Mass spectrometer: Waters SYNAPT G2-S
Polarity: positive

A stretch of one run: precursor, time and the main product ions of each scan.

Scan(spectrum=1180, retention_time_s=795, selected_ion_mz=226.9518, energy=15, mz_array=[100.887,104.053,104.867,108.894,114.043,116.158,148.087,154.078,181.089,195.833,199.075,212.204,222.043,223.995], intensity_array=[455,529,500,764,514,514,999,661,455,558,719,720,558,470])

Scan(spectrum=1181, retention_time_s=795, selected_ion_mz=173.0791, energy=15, mz_array=[127.057,130.068,132.080,132.085,134.002,134.169,144.084,157.083,158.096,173.081], intensity_array=[311,934,416,976,246,426,999,410,246,246])

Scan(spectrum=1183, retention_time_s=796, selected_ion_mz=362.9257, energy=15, mz_array=[139.815,158.095,158.961,162.022,171.982,194.963,205.046,234.935,247.846,251.094,264.959,273.152,296.048,334.137], intensity_array=[674,418,465,465,349,325,999,395,325,534,720,349,349,534])

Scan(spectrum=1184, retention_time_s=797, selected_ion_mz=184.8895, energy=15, mz_array=[103.056,117.045,124.114,129.046,130.096,146.069,166.065,172.089], intensity_array=[575,484,484,598,454,999,545,636])

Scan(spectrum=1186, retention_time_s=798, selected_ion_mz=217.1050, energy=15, mz_array=[118.869,128.047,131.113,146.028,151.838,152.958,153.900,170.073,184.972,190.772,191.044,192.968,196.917,198.971], intensity_array=[413,403,664,381,999,359,445,370,403,533,359,500,696,435])

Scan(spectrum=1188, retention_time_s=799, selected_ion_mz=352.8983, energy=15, mz_array=[107.060,124.088,144.081,148.085,149.074,182.074,189.113,190.096,230.137,230.144,231.126,267.002,280.207,342.722], intensity_array=[522,194,221,441,301,187,221,375,464,999,549,207,187,167])

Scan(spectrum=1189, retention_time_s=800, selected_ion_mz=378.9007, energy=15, mz_array=[175.095,197.091,199.096,217.109,236.110,257.155,275.132,279.141,298.122,298.344,305.146,315.888,336.189,337.197], intensity_array=[493,493,580,806,761,999,605,627,671,493,672,605,761,963])

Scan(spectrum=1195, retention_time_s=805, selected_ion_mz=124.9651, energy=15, mz_array=[100.760,116.894,120.534], intensity_array=[956,608,999])

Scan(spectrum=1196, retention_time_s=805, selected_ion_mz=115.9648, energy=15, mz_array=[106.046], intensity_array=[999])

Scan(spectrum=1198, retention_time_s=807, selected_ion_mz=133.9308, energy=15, mz_array=[100.876,102.914,102.951,107.986,114.898,116.017,118.958,127.078,130.002], intensity_array=[737,344,326,543,348,999,713,326,456])

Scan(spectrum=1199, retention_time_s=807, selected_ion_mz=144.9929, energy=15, mz_array=[144.105], intensity_array=[999])

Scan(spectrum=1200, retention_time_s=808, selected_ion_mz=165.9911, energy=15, mz_array=[102.941,122.064,125.968,137.145,147.926,148.091], intensity_array=[579,526,999,447,394,579])

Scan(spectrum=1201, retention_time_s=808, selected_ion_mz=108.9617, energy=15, mz_array=[108.081], intensity_array=[999])

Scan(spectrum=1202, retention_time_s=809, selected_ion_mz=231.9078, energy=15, mz_array=[108.055,118.920,122.971,123.892,132.890,132.901,136.021,139.038,149.910,150.915], intensity_array=[749,999,450,821,425,450,774,749,595,475])

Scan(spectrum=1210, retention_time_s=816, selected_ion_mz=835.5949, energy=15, mz_array=[142.948,166.011,167.096,175.054,336.186,362.138,372.063,475.062,543.331,601.822,757.943,769.659,790.072,794.764], intensity_array=[233,233,308,401,271,252,999,271,261,243,271,280,261,355])

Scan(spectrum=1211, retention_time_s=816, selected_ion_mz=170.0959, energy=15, mz_array=[111.008,112.955,132.968,162.945,168.083], intensity_array=[629,925,629,999,851])

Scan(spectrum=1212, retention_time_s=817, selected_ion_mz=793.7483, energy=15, mz_array=[115.080,265.120,276.268,355.152,522.400,527.723,595.933,600.933,603.618,642.327,660.020,668.136,704.302,710.529], intensity_array=[481,666,537,574,999,426,870,611,462,444,537,481,537,426])

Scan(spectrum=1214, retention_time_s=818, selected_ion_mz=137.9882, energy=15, mz_array=[101.861,108.077,119.007,120.971,121.003,123.081,124.080,128.109,130.027,132.002], intensity_array=[215,230,538,413,215,230,692,999,261,400])

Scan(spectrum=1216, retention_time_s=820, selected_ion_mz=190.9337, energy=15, mz_array=[107.906,107.962,132.906,145.049,170.916], intensity_array=[624,624,624,583,999])

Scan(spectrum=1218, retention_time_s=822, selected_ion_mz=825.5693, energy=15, mz_array=[215.089,254.997,318.840,369.348,476.297,479.232,570.289,598.609,615.145,649.627,731.567,764.745,792.640,813.437], intensity_array=[404,383,446,446,999,574,617,574,510,404,404,595,489,510])

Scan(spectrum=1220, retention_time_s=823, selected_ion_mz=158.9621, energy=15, mz_array=[103.888,105.967,106.899,117.071,124.879,143.074,146.920,150.134,150.808,157.161], intensity_array=[500,363,272,170,999,170,363,159,213,159])

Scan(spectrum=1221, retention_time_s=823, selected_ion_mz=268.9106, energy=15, mz_array=[117.935,132.905,149.909,153.867,160.886,175.902,184.865,185.910,187.862,199.979,200.871,204.830,210.883,212.947], intensity_array=[272,959,999,297,661,323,322,311,350,363,285,389,402,376])

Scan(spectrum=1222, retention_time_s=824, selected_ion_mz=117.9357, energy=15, mz_array=[118.088], intensity_array=[999])

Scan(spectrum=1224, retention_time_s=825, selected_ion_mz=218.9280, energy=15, mz_array=[115.053,116.911,116.952,118.920,118.924,120.953,133.914,136.933,138.958,139.925,142.071,151.921,158.953,159.958], intensity_array=[302,75,183,281,95,70,136,999,99,75,85,93,108,89])

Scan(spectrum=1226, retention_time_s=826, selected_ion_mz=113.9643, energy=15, mz_array=[101.045,103.040,109.022,109.111,111.967], intensity_array=[999,927,779,729,662])

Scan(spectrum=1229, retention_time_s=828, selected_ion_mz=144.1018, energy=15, mz_array=[144.103], intensity_array=[999])

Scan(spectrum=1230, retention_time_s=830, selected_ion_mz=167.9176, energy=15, mz_array=[112.958,142.425,154.710], intensity_array=[999,444,301])

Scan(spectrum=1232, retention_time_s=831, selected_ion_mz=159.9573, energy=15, mz_array=[104.115,105.007,108.140,111.924,135.974,136.038], intensity_array=[621,594,783,999,405,397])

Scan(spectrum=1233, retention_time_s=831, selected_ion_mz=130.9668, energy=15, mz_array=[113.964], intensity_array=[999])

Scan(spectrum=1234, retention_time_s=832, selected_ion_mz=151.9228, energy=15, mz_array=[103.565,113.964,139.070], intensity_array=[731,999,729])

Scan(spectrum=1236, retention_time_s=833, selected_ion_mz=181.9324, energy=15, mz_array=[100.957,105.958,143.902,170.071], intensity_array=[789,999,789,736])

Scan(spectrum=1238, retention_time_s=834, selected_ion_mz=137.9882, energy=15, mz_array=[120.998,122.954,127.944,133.029], intensity_array=[535,714,999,535])

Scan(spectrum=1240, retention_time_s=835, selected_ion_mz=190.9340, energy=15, mz_array=[113.951,115.970,123.972,132.904,133.910,135.044,138.064,163.061], intensity_array=[349,502,415,999,611,677,459,633])

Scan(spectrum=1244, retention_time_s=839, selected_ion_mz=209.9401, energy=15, mz_array=[104.959,113.965,118.926,122.968,132.905,133.904,134.895,149.908,150.915,151.904,167.919,168.921,169.907,185.931], intensity_array=[384,307,243,256,858,384,487,448,342,537,999,295,307,292])

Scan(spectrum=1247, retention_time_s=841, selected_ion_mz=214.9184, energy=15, mz_array=[112.141,112.901,116.932,118.923,134.915,136.933,145.102,150.914,151.922,163.958,172.088,174.017,176.899,177.902], intensity_array=[389,449,389,615,287,999,410,635,348,408,615,491,389,635])

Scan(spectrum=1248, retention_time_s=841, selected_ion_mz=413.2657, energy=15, mz_array=[172.863,177.870,188.221,215.124,248.834,249.833,308.288,313.829,323.336,328.820,329.849,355.807,372.776,413.269], intensity_array=[274,305,305,358,278,278,477,278,265,278,888,999,345,504])

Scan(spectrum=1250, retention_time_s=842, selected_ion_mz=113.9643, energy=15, mz_array=[102.607,109.184,110.875], intensity_array=[545,476,999])

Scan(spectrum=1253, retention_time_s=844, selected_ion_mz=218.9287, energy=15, mz_array=[118.920,120.928,131.962,132.900,133.910,135.946,136.929,136.934,139.959,147.997,149.060,156.891,159.956,202.076], intensity_array=[999,200,171,194,202,387,319,863,204,194,214,214,242,285])

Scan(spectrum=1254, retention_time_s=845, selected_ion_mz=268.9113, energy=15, mz_array=[132.903,132.929,133.914,148.994,149.050,149.909,150.914,158.049,167.133,192.976,193.913,209.871,214.888,216.137], intensity_array=[700,734,306,306,306,999,877,510,306,428,510,673,387,367])

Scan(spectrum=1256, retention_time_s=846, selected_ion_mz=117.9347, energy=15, mz_array=[100.369,100.530,104.088,109.427,109.443,110.050,112.841], intensity_array=[496,470,999,764,411,441,764])

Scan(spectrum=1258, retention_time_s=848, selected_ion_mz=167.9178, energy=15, mz_array=[112.957], intensity_array=[999])

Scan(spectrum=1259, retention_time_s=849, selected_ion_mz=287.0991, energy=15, mz_array=[132.904,135.971,169.092,173.916,190.904,192.866,192.882,209.872,210.879,227.886,229.868,229.947,245.897,251.894], intensity_array=[457,192,169,254,178,169,245,999,166,415,245,152,168,449])

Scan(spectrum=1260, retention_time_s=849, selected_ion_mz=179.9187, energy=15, mz_array=[100.956,120.428,136.464,140.205,145.107,160.437], intensity_array=[832,899,466,999,865,799])

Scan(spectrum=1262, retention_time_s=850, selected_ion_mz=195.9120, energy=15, mz_array=[114.926,116.932,125.111,137.835,143.850,146.005,151.052,154.010,157.975,164.798,166.957,171.087,173.029,187.972], intensity_array=[317,577,288,384,384,692,941,288,288,480,692,672,999,307])

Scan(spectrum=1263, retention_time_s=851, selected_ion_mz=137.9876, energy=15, mz_array=[129.177], intensity_array=[999])

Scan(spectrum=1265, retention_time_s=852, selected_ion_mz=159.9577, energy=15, mz_array=[131.072], intensity_array=[999])

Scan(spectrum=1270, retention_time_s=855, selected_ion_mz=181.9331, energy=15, mz_array=[109.502,141.071,153.071,161.798], intensity_array=[999,210,315,552])

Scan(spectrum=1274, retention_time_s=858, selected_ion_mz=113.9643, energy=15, mz_array=[112.574,114.067], intensity_array=[999,825])

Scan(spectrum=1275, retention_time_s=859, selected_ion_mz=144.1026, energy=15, mz_array=[126.809,144.104], intensity_array=[441,999])

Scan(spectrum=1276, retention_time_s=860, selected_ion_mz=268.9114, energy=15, mz_array=[130.086,132.904,133.913,134.037,134.899,137.109,139.933,149.920,150.907,156.888,166.934,192.915,209.940,212.068], intensity_array=[453,878,379,288,318,545,999,272,271,500,651,454,288,363])

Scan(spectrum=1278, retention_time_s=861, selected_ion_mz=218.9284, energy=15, mz_array=[103.988,116.931,118.921,128.062,132.904,150.913,159.080,166.918,177.127,192.090,196.220], intensity_array=[508,328,999,819,328,311,524,524,393,328,491])

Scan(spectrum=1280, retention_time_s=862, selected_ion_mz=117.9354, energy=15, mz_array=[102.489,107.815,115.590], intensity_array=[761,357,999])

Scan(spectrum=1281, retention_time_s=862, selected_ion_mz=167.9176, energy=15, mz_array=[113.890,114.675,120.416,132.631], intensity_array=[803,999,972,634])

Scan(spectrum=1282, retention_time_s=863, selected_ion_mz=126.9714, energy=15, mz_array=[127.339], intensity_array=[999])

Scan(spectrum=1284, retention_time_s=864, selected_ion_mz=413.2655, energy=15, mz_array=[190.022,205.957,228.848,248.807,249.833,270.885,293.277,297.816,321.773,340.092,355.831,388.655,392.041,393.340], intensity_array=[999,581,697,534,813,604,999,720,488,743,511,534,674,906])

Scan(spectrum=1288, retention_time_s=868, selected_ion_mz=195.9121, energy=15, mz_array=[104.960,115.082,125.136,136.931,138.964,154.091,167.178,168.010,183.938,188.923,191.138], intensity_array=[645,333,477,791,312,999,479,749,354,559,520])

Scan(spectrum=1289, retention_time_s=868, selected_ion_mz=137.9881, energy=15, mz_array=[100.955,134.236], intensity_array=[810,999])

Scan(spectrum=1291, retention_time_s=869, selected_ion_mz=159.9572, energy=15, mz_array=[105.072,156.752], intensity_array=[999,849])

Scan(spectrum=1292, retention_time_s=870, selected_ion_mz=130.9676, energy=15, mz_array=[101.401], intensity_array=[999])

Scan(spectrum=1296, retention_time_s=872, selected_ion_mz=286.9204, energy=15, mz_array=[132.903,132.907,148.922,149.908,173.867,174.095,192.914,201.891,209.871,211.864,218.265,219.894,227.888,228.881], intensity_array=[434,309,524,206,178,188,267,198,999,208,277,188,870,376])
